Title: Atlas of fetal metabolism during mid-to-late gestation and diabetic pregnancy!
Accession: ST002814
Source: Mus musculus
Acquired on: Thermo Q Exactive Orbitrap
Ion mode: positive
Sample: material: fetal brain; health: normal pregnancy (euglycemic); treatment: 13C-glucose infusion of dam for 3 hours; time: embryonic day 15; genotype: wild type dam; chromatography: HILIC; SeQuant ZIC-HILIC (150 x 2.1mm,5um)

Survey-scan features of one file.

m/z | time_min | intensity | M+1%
235.1460 | 5.98 | 5.3e4 | -
313.1504 | 5.98 | 5.0e4 | -
254.0678 | 5.98 | 4.3e4 | -
343.1146 | 5.98 | 3.6e4 | -
117.0868 | 6.03 | 2.0e5 | -
116.0511 | 6.03 | 1.8e5 | -
229.1535 | 6.03 | 1.8e5 | -
116.0927 | 6.03 | 1.5e5 | -
116.0478 | 6.03 | 1.4e5 | -
226.0438 | 6.03 | 8.2e4 | -
371.1106 | 6.03 | 7.9e4 | -
204.0621 | 6.03 | 7.7e4 | -
297.1429 | 6.03 | 7.0e4 | -
174.1479 | 6.03 | 5.7e4 | -
123.0400 | 6.03 | 4.9e4 | -
284.0970 | 6.03 | 3.8e4 | -
293.1327 | 6.03 | 2.9e4 | -
97.9913 | 6.03 | 2.2e4 | -
329.1521 | 6.08 | 1.2e5 | -
219.1328 | 6.08 | 7.7e4 | -
498.2779 | 6.08 | 7.6e4 | 28
182.0770 | 6.08 | 6.9e4 | -
111.0551 | 6.08 | 6.0e4 | -
355.2032 | 6.08 | 4.4e4 | -
117.0762 | 6.14 | 2.0e5 | -
158.0917 | 6.14 | 1.6e5 | -
188.0342 | 6.14 | 1.6e5 | -
369.2111 | 6.14 | 6.2e4 | -
160.1383 | 6.19 | 1.8e5 | -
162.0945 | 6.19 | 1.1e5 | -
116.0962 | 6.19 | 7.5e4 | -
166.0968 | 6.19 | 2.7e4 | -
213.0624 | 6.24 | 1.3e5 | -
160.1035 | 6.24 | 1.0e5 | -
247.1276 | 6.24 | 9.4e4 | -
364.1150 | 6.24 | 6.2e4 | -
160.1487 | 6.24 | 5.5e4 | -
393.1667 | 6.24 | 4.2e4 | -
154.0437 | 6.24 | 4.0e4 | -
130.1586 | 6.24 | 3.9e4 | -
149.1167 | 6.24 | 3.6e4 | -
407.1084 | 6.29 | 1.5e5 | -
161.1296 | 6.29 | 1.4e5 | -
175.0827 | 6.29 | 7.6e4 | -
176.1040 | 6.29 | 6.8e4 | -
136.0608 | 6.29 | 6.1e4 | -
386.1934 | 6.29 | 5.5e4 | -
112.0755 | 6.29 | 4.4e4 | -
148.0419 | 6.29 | 3.9e4 | -
224.1119 | 6.29 | 3.8e4 | -
167.1534 | 6.29 | 3.2e4 | -
100.1120 | 6.29 | 2.0e4 | -
162.1228 | 6.35 | 2.1e5 | -
160.1417 | 6.35 | 9.0e4 | -
162.0757 | 6.35 | 7.4e4 | -
349.2062 | 6.35 | 6.9e4 | -
279.1172 | 6.35 | 5.4e4 | -
389.1402 | 6.35 | 5.1e4 | -
162.2013 | 6.35 | 5.0e4 | -
235.1165 | 6.35 | 3.9e4 | -
270.1182 | 6.35 | 3.8e4 | -
237.1950 | 6.35 | 3.6e4 | -
160.1566 | 6.40 | 2.1e5 | 17
162.0590 | 6.40 | 1.9e5 | -
269.0382 | 6.40 | 1.6e5 | -
160.1863 | 6.40 | 1.3e5 | -
480.1253 | 6.40 | 5.7e4 | -
164.0659 | 6.40 | 5.6e4 | -
181.0075 | 6.40 | 5.3e4 | -
230.0413 | 6.40 | 5.3e4 | -
163.1321 | 6.40 | 5.3e4 | -
213.0148 | 6.40 | 5.2e4 | -
156.1015 | 6.40 | 4.2e4 | -
334.1383 | 6.40 | 3.7e4 | -
166.1067 | 6.40 | 3.7e4 | -
228.1067 | 6.40 | 3.0e4 | -
230.1130 | 6.40 | 2.6e4 | -
183.0425 | 6.45 | 1.2e5 | -
144.1012 | 6.45 | 9.7e4 | -
262.1273 | 6.45 | 7.7e4 | -
150.0753 | 6.45 | 5.6e4 | -
172.0957 | 6.45 | 5.0e4 | -
170.1165 | 6.45 | 4.3e4 | -
199.0359 | 6.45 | 3.9e4 | -
104.0822 | 6.45 | 3.3e4 | -
207.1582 | 6.45 | 3.0e4 | -
205.0850 | 6.45 | 2.0e4 | -
104.0988 | 6.45 | 2.0e4 | -
260.0728 | 6.45 | 1.9e4 | -
203.0735 | 6.50 | 1.4e5 | -
180.0859 | 6.50 | 1.1e5 | -
203.0518 | 6.50 | 7.6e4 | -
139.0172 | 6.50 | 6.2e4 | -
413.0952 | 6.50 | 6.1e4 | -
228.0526 | 6.50 | 3.7e4 | -
136.0612 | 6.50 | 3.6e4 | -
151.0959 | 6.50 | 2.4e4 | -
224.0519 | 6.50 | 1.9e4 | -
192.0494 | 6.56 | 1.8e5 | -
204.0770 | 6.56 | 1.2e5 | -
225.0706 | 6.56 | 1.2e5 | -
256.1643 | 6.56 | 1.1e5 | -
102.0549 | 6.56 | 8.6e4 | -
168.0758 | 6.56 | 8.0e4 | -
342.2004 | 6.56 | 7.0e4 | -
330.1277 | 6.56 | 6.5e4 | -
533.1922 | 6.56 | 5.2e4 | -
210.0601 | 6.56 | 4.7e4 | -
205.0805 | 6.56 | 4.3e4 | -
198.0964 | 6.56 | 4.0e4 | -
208.0443 | 6.56 | 4.0e4 | -
168.0681 | 6.56 | 3.5e4 | -
192.0859 | 6.56 | 3.3e4 | -
141.9986 | 6.56 | 2.9e4 | -
209.0761 | 6.56 | 2.8e4 | -
129.0655 | 6.56 | 2.7e4 | -
351.1567 | 6.56 | 2.7e4 | -
275.1335 | 6.56 | 2.7e4 | -
174.1117 | 6.56 | 2.3e4 | -
236.1116 | 6.56 | 2.3e4 | -
174.0390 | 6.56 | 2.1e4 | -
274.1747 | 6.56 | 2.1e4 | -
238.1789 | 6.56 | 1.8e4 | -
440.2036 | 6.61 | 1.1e5 | 22
332.0733 | 6.61 | 5.9e4 | -
248.1116 | 6.61 | 5.8e4 | -
190.0814 | 6.61 | 4.1e4 | -
360.0609 | 6.61 | 3.7e4 | -
100.0757 | 6.61 | 2.9e4 | -
189.1056 | 6.61 | 2.7e4 | -
232.0920 | 6.61 | 2.1e4 | -
188.0909 | 6.61 | 1.8e4 | -
213.1587 | 6.61 | 1.6e4 | -
212.0590 | 6.66 | 1.9e5 | -
244.0473 | 6.66 | 1.5e5 | -
212.0113 | 6.66 | 1.2e5 | -
255.1165 | 6.66 | 1.1e5 | 25
253.1099 | 6.66 | 8.3e4 | -
207.1072 | 6.66 | 8.1e4 | -
277.0880 | 6.66 | 3.9e4 | -
220.0998 | 6.66 | 2.4e4 | -
574.0913 | 6.66 | 2.2e4 | -
104.0420 | 6.66 | 1.9e4 | -
212.1268 | 6.72 | 2.0e5 | 7
282.1169 | 6.72 | 2.0e5 | -
164.0286 | 6.72 | 1.3e5 | -
274.0894 | 6.72 | 1.2e5 | -
266.0290 | 6.72 | 8.9e4 | -
211.0875 | 6.72 | 8.4e4 | -
219.0965 | 6.72 | 8.4e4 | -
304.0987 | 6.72 | 8.0e4 | -
288.1369 | 6.72 | 7.8e4 | -
254.1133 | 6.72 | 6.7e4 | -
292.1011 | 6.72 | 6.6e4 | -
283.1202 | 6.72 | 6.6e4 | -
385.0867 | 6.72 | 4.7e4 | -
245.1120 | 6.72 | 4.6e4 | -
275.0918 | 6.72 | 4.3e4 | -
208.0774 | 6.72 | 3.8e4 | -
277.0985 | 6.72 | 3.7e4 | -
280.1087 | 6.72 | 3.5e4 | -
288.0107 | 6.72 | 3.5e4 | -
209.0678 | 6.72 | 3.4e4 | -
284.1236 | 6.72 | 3.3e4 | -
305.1017 | 6.72 | 3.1e4 | -
200.1121 | 6.72 | 2.8e4 | -
360.1380 | 6.72 | 2.4e4 | -
265.0840 | 6.72 | 2.1e4 | -
359.1820 | 6.72 | 2.1e4 | -
310.1114 | 6.77 | 2.2e5 | 16
120.0471 | 6.77 | 2.1e5 | -
406.1299 | 6.77 | 1.9e5 | -
212.0856 | 6.77 | 1.9e5 | -
213.0934 | 6.77 | 1.4e5 | -
176.1273 | 6.77 | 1.4e5 | -
332.0932 | 6.77 | 1.2e5 | -
503.2058 | 6.77 | 1.2e5 | 19
212.1025 | 6.77 | 1.2e5 | -
363.1047 | 6.77 | 1.0e5 | -
384.1476 | 6.77 | 1.0e5 | -
314.0829 | 6.77 | 9.7e4 | -
198.0420 | 6.77 | 9.6e4 | -
193.0939 | 6.77 | 7.9e4 | -
212.0512 | 6.77 | 7.6e4 | -
380.1492 | 6.77 | 6.7e4 | -
411.1588 | 6.77 | 6.2e4 | -
212.1147 | 6.77 | 5.4e4 | -
396.1267 | 6.77 | 4.9e4 | -
213.0839 | 6.77 | 4.9e4 | -
212.1352 | 6.77 | 4.7e4 | -
260.1704 | 6.77 | 4.5e4 | -
228.1219 | 6.77 | 3.9e4 | -
422.1038 | 6.77 | 3.7e4 | -
187.1069 | 6.77 | 3.6e4 | -
265.1016 | 6.77 | 3.6e4 | -
155.0420 | 6.77 | 3.3e4 | -
502.2728 | 6.77 | 3.0e4 | -
374.1635 | 6.77 | 2.7e4 | -
429.1564 | 6.77 | 2.5e4 | -
186.1228 | 6.77 | 2.4e4 | -
178.0704 | 6.77 | 2.3e4 | -
216.0855 | 6.77 | 2.1e4 | -
128.0703 | 6.77 | 2.1e4 | -
175.0930 | 6.77 | 2.0e4 | -
290.1694 | 6.77 | 2.0e4 | -
358.1953 | 6.82 | 1.9e5 | 17
205.1174 | 6.82 | 1.3e5 | -
312.1148 | 6.82 | 1.2e5 | 29
174.0754 | 6.82 | 1.2e5 | -
429.1690 | 6.82 | 1.1e5 | -
84.0447 | 6.82 | 8.6e4 | -
233.0619 | 6.82 | 8.5e4 | -
239.1223 | 6.82 | 7.7e4 | -
231.0964 | 6.82 | 6.1e4 | -
173.0914 | 6.82 | 5.3e4 | -
308.0894 | 6.82 | 5.2e4 | -
181.0323 | 6.82 | 5.1e4 | -
302.1428 | 6.82 | 4.8e4 | -
346.1224 | 6.82 | 4.4e4 | -
232.0418 | 6.82 | 4.4e4 | -
236.0719 | 6.82 | 4.1e4 | -
216.0468 | 6.82 | 4.0e4 | -
373.2060 | 6.82 | 3.8e4 | -
115.0615 | 6.82 | 3.6e4 | -
382.1982 | 6.82 | 3.5e4 | -
230.0262 | 6.82 | 3.1e4 | -
487.2768 | 6.82 | 3.0e4 | -
441.1524 | 6.82 | 3.0e4 | -
327.1016 | 6.82 | 2.7e4 | -
221.0412 | 6.82 | 2.6e4 | -
138.5990 | 6.82 | 2.6e4 | -
194.0651 | 6.82 | 2.5e4 | -
246.1072 | 6.82 | 1.6e4 | -
186.0865 | 6.82 | 1.6e4 | -
203.1828 | 6.82 | 1.4e4 | -
212.0617 | 6.87 | 2.1e5 | -
212.1298 | 6.87 | 2.0e5 | 7
189.0861 | 6.87 | 1.6e5 | 12
268.1287 | 6.87 | 1.3e5 | -
212.1768 | 6.87 | 1.3e5 | -
401.2123 | 6.87 | 1.0e5 | -
279.0461 | 6.87 | 9.2e4 | -
132.0760 | 6.87 | 8.9e4 | -
148.0597 | 6.87 | 7.9e4 | -
269.1319 | 6.87 | 7.8e4 | -
302.1329 | 6.87 | 6.2e4 | -
208.0630 | 6.87 | 6.1e4 | -
212.1107 | 6.87 | 5.1e4 | -
218.1489 | 6.87 | 4.6e4 | -
146.1645 | 6.87 | 4.0e4 | -
298.0952 | 6.87 | 3.5e4 | -
433.3287 | 6.87 | 3.5e4 | -
311.1067 | 6.87 | 3.2e4 | -
221.1031 | 6.87 | 3.0e4 | -
310.1298 | 6.87 | 2.7e4 | -
139.0496 | 6.87 | 2.1e4 | -
761.5832 | 6.87 | 1.9e4 | -
181.0893 | 6.87 | 1.9e4 | -
224.1847 | 6.87 | 1.7e4 | -
360.1479 | 6.93 | 2.0e5 | -
120.0820 | 6.93 | 1.9e5 | 15
267.1252 | 6.93 | 1.6e5 | -
272.1419 | 6.93 | 1.4e5 | -
120.0841 | 6.93 | 1.1e5 | -
203.1017 | 6.93 | 2.8e4 | -
90.0915 | 6.93 | 2.4e4 | -
620.1211 | 6.98 | 2.1e5 | -
745.1352 | 6.98 | 1.7e5 | -
219.1329 | 6.98 | 1.3e5 | -
523.0449 | 6.98 | 1.2e5 | -
223.0802 | 6.98 | 1.0e5 | -
383.0844 | 6.98 | 9.0e4 | -
328.1122 | 6.98 | 7.4e4 | -
233.1121 | 6.98 | 6.4e4 | -
174.0866 | 7.03 | 2.2e5 | -
247.1388 | 7.03 | 1.8e5 | -
188.1021 | 7.03 | 1.6e5 | -
280.0905 | 7.03 | 1.5e5 | -
385.1518 | 7.03 | 1.4e5 | -
309.1273 | 7.03 | 1.1e5 | -
469.1956 | 7.03 | 1.1e5 | -
144.9815 | 7.03 | 8.8e4 | -
370.0929 | 7.03 | 7.3e4 | -
106.0862 | 7.03 | 3.5e4 | -
283.1085 | 7.08 | 2.0e5 | -
126.0321 | 7.08 | 1.4e5 | -
876.1046 | 7.08 | 1.1e5 | -
86.0603 | 7.08 | 9.4e4 | -
114.0548 | 7.08 | 6.5e4 | -
127.0186 | 7.13 | 2.1e5 | -
520.0847 | 7.13 | 1.8e5 | -
126.0022 | 7.13 | 1.6e5 | -
258.0823 | 7.13 | 1.4e5 | -
110.0069 | 7.13 | 1.3e5 | -
71.0725 | 7.13 | 6.1e4 | -
252.0331 | 7.18 | 2.0e5 | -
104.1068 | 7.18 | 1.7e5 | -
508.1367 | 7.18 | 1.4e5 | -
398.0308 | 7.18 | 1.3e5 | -
251.0803 | 7.18 | 1.2e5 | -
126.0153 | 7.23 | 2.1e5 | -
593.1193 | 7.23 | 1.6e5 | -
90.0458 | 7.23 | 9.8e4 | -
257.0900 | 7.28 | 1.9e5 | -
115.0498 | 7.28 | 1.0e5 | -
272.0896 | 7.39 | 2.1e5 | -
263.1905 | 7.39 | 1.9e5 | -
258.0739 | 7.44 | 2.2e5 | -
249.1544 | 7.44 | 1.8e5 | -
73.7898 | 7.44 | 1.1e5 | -
325.1521 | 7.49 | 1.3e5 | -
84.0445 | 7.54 | 2.1e5 | -
367.1481 | 7.54 | 1.3e5 | -
123.0552 | 7.59 | 2.1e5 | -
473.1174 | 7.59 | 2.1e5 | -
152.0925 | 7.59 | 2.0e5 | -
101.0709 | 7.59 | 1.6e5 | -
189.1224 | 7.59 | 1.4e5 | -
344.1657 | 7.59 | 9.6e4 | -
147.0279 | 7.64 | 2.2e5 | -
169.0574 | 7.64 | 2.1e5 | -
110.0712 | 7.64 | 2.0e5 | -
330.0711 | 7.69 | 1.4e5 | -
330.1406 | 7.69 | 1.3e5 | -
266.1222 | 7.69 | 1.0e5 | -
309.0858 | 7.75 | 1.4e5 | -
361.1809 | 7.75 | 1.3e5 | -
309.1278 | 7.75 | 1.1e5 | -
294.0932 | 7.80 | 1.7e5 | -
124.0866 | 7.80 | 1.2e5 | -
104.0617 | 7.80 | 1.1e5 | -
152.0467 | 7.80 | 1.0e5 | -
105.0675 | 7.80 | 1.0e5 | -
119.0894 | 7.80 | 5.7e4 | -
86.0513 | 7.80 | 4.7e4 | -
106.0655 | 7.80 | 4.6e4 | -
150.0468 | 7.85 | 1.1e5 | -
192.0766 | 7.85 | 9.6e4 | -
629.2491 | 7.85 | 9.3e4 | -
149.0434 | 7.85 | 9.1e4 | -
103.0583 | 7.85 | 8.2e4 | -
175.0706 | 7.85 | 7.8e4 | -
104.0666 | 7.89 | 2.1e5 | -
366.9522 | 7.89 | 1.6e5 | -
198.0517 | 7.89 | 1.3e5 | -
199.1797 | 7.89 | 1.3e5 | -
71.0725 | 7.89 | 1.3e5 | -
156.0411 | 7.89 | 1.2e5 | -
353.1064 | 7.89 | 1.2e5 | -
80.9729 | 7.89 | 1.1e5 | -
91.7835 | 7.89 | 9.3e4 | -
104.0771 | 7.89 | 9.2e4 | -
105.0856 | 7.89 | 7.8e4 | -
85.0480 | 7.89 | 7.4e4 | -
105.0623 | 7.89 | 6.5e4 | -
71.0710 | 7.89 | 6.4e4 | -
355.1129 | 7.89 | 6.1e4 | -
89.0702 | 7.89 | 5.6e4 | -
104.1060 | 7.89 | 5.5e4 | -
104.0563 | 7.89 | 5.4e4 | -
148.0544 | 7.94 | 1.9e5 | -
287.1351 | 7.94 | 1.7e5 | -
339.1062 | 7.94 | 1.7e5 | -
86.0959 | 7.94 | 1.7e5 | -
249.1072 | 7.94 | 1.1e5 | -
148.0467 | 7.94 | 1.0e5 | -
354.1101 | 7.94 | 7.7e4 | -
91.2858 | 7.94 | 7.4e4 | -
98.9814 | 7.94 | 6.9e4 | -
425.0415 | 7.94 | 6.5e4 | -
339.1408 | 7.99 | 1.9e5 | -
578.2237 | 7.99 | 1.4e5 | -
359.1462 | 7.99 | 7.0e4 | -
150.0744 | 7.99 | 6.0e4 | -
336.1384 | 8.05 | 1.6e5 | -
104.0834 | 8.05 | 1.3e5 | -
146.9798 | 8.05 | 4.6e4 | -
144.0649 | 8.10 | 2.1e5 | -
222.0280 | 8.10 | 1.5e5 | -
297.5867 | 8.10 | 1.3e5 | -
582.2075 | 8.10 | 1.1e5 | -
164.0909 | 8.10 | 1.1e5 | -
102.1277 | 8.10 | 8.5e4 | -
384.1126 | 8.10 | 7.3e4 | -
428.1766 | 8.15 | 1.8e5 | -
88.0395 | 8.15 | 1.3e5 | -
116.0340 | 8.15 | 1.1e5 | -
184.1191 | 8.15 | 1.0e5 | -
359.1195 | 8.15 | 8.5e4 | -
301.1254 | 8.15 | 7.9e4 | -
70.0649 | 8.15 | 2.7e4 | -
83.0606 | 8.15 | 2.5e4 | -
378.0673 | 8.20 | 2.2e5 | -
246.0783 | 8.20 | 1.1e5 | -
302.0621 | 8.20 | 9.0e4 | -
279.1173 | 8.20 | 7.3e4 | -
113.0708 | 8.20 | 5.0e4 | -
271.1025 | 8.20 | 4.3e4 | -
298.0953 | 8.20 | 4.0e4 | -
106.0862 | 8.20 | 3.1e4 | -
